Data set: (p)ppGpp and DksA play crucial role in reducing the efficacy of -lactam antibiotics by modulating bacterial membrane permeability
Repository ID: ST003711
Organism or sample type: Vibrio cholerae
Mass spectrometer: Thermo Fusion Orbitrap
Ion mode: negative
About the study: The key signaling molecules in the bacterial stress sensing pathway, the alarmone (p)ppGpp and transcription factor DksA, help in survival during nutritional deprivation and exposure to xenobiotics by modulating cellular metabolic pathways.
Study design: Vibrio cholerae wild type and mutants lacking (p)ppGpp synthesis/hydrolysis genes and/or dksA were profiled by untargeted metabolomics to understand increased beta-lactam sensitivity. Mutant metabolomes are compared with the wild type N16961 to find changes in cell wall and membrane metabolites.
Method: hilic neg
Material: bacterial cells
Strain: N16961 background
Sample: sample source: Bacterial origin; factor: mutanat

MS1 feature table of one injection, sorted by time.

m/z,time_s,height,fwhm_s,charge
125.9001,5,4.8e4,14,-
167.8366,5,3.3e4,9,-
136.8619,5,2.6e4,11,-
125.8989,7,2.7e4,12,-
305.0821,7,2.0e4,7,-
164.8393,7,1.6e4,11,-
177.9030,7,6.5e3,44,-
195.8108,10,4.4e4,9,-
199.8050,10,3.0e4,9,-
213.0557,10,1.7e4,7,-
473.2185,10,1.2e4,12,-
125.9287,10,6.7e3,23,-
114.9361,10,5.0e3,9,-
261.8926,10,4.5e3,18,-
231.9786,14,5.9e3,35,-
94.9804,14,4.9e3,14,-
127.0763,14,4.7e3,41,-
232.9755,16,4.7e4,43,1
168.9141,16,4.9e3,25,-
400.8440,16,4.7e3,44,-
158.8466,17,1.4e4,28,-
161.8422,17,8.7e3,39,-
432.6715,17,4.9e3,16,-
164.8393,19,1.9e4,35,-
220.8533,19,1.4e4,35,-
160.8436,19,9.8e3,39,-
368.7678,19,6.7e3,43,-
122.9257,19,5.9e3,37,-
208.9309,19,5.5e3,11,-
222.8504,21,1.1e4,28,-
218.9598,21,8.8e3,41,-
448.7346,21,7.9e3,32,-
186.8835,21,6.6e3,28,-
196.9943,21,5.8e3,43,-
113.0242,21,4.9e3,34,-
164.0352,21,4.9e3,9,-
187.8610,21,4.8e3,19,-
143.9912,23,5.7e3,28,-
328.7491,23,5.4e3,35,-
125.0355,23,5.1e3,28,-
212.9209,23,4.9e3,34,-
588.5682,23,4.7e3,27,-
558.7377,23,4.7e3,14,-
344.9313,24,4.8e3,28,-
267.2332,24,4.6e3,27,-
184.8864,26,7.7e3,30,-
354.7521,26,5.9e3,34,-
711.4590,26,4.6e3,27,-
70.9458,26,4.6e3,30,-
166.8365,28,5.4e3,39,-
242.2208,28,4.5e3,30,-
108.0215,30,9.3e3,25,-
492.5885,30,6.2e3,28,-
676.4047,30,5.9e3,21,-
85.0293,30,5.4e3,30,-
169.8769,31,7.3e3,12,-
262.8482,31,5.6e3,30,-
446.6224,31,5.5e3,25,-
250.9817,31,5.1e3,30,-
526.6619,31,5.0e3,30,-
334.7835,31,4.7e3,25,-
534.6934,33,7.7e3,34,-
386.8284,33,7.5e3,34,-
362.7837,33,6.9e3,34,-
500.6200,33,6.2e3,30,-
574.5920,33,5.7e3,34,-
387.2755,33,5.4e3,27,-
489.6615,33,4.5e3,25,-
130.9960,35,6.2e3,34,-
426.7266,35,4.9e3,23,-
430.6742,35,4.8e3,32,-
169.8765,37,7.6e3,11,-
388.6580,37,6.1e3,39,-
600.5947,37,5.1e3,11,-
378.7970,37,5.0e3,16,-
370.8151,39,5.3e3,19,-
154.9472,39,5.2e3,23,-
509.5788,39,5.0e3,27,-
374.9854,39,4.8e3,16,-
119.0249,39,4.8e3,27,-
516.6329,40,6.4e3,30,-
514.6356,40,6.1e3,32,-
346.7205,40,5.4e3,14,-
468.7922,40,5.3e3,28,-
336.7806,40,5.1e3,18,-
542.7250,40,4.9e3,19,-
608.6264,42,6.3e3,12,-
296.8825,42,6.1e3,32,-
458.7635,42,6.0e3,35,-
324.7547,42,5.9e3,34,-
258.8587,42,5.3e3,25,-
420.9651,42,4.9e3,43,-
670.4163,42,4.8e3,7,-
158.9116,44,6.5e3,46,-
974.1324,44,5.6e3,18,-
504.6540,44,5.3e3,16,-
125.9287,44,5.1e3,16,-
448.6200,44,5.0e3,11,-
270.8798,44,5.0e3,27,-
143.9154,46,1.0e4,11,-
